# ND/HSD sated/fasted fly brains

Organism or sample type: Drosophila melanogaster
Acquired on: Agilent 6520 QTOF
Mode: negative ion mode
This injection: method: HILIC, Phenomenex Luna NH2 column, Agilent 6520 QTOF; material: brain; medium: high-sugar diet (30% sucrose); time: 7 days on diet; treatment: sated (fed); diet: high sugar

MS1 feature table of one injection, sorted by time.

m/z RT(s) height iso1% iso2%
538.722 693 2.2e3 - -
272.049 693 2.2e3 - -
527.017 693 2.0e3 - -
502.974 693 1.8e3 - -
438.923 693 1.3e3 - -
478.848 693 1.2e3 - -
584.972 693 1.1e3 - -
462.968 693 1.0e3 - -
482.840 693 9.6e2 - -
378.095 693 8.3e2 - -
640.668 693 7.3e2 - -
650.633 693 7.2e2 - -
364.977 694 2.4e3 - -
296.924 694 2.3e3 - -
806.986 694 2.0e3 - -
248.836 694 2.0e3 - -
338.852 694 1.9e3 - -
526.980 694 1.8e3 - -
378.927 694 1.7e3 - -
316.887 694 1.7e3 - -
212.019 694 1.6e3 - -
434.720 694 1.6e3 - -
562.589 694 1.5e3 64 -
260.844 694 1.5e3 - -
656.605 694 1.3e3 - -
414.757 694 1.2e3 - -
462.842 694 1.1e3 - -
340.976 696 2.7e3 - -
365.019 696 2.6e3 - -
338.897 696 2.0e3 - -
422.891 696 1.6e3 - -
447.018 696 1.4e3 - -
460.888 696 1.2e3 - -
586.890 696 1.1e3 - -
416.793 696 1.0e3 - -
514.763 696 8.8e2 - -
201.015 696 8.7e2 - -
486.924 696 8.5e2 - -
504.800 696 7.7e2 - -
576.710 696 7.6e2 - -
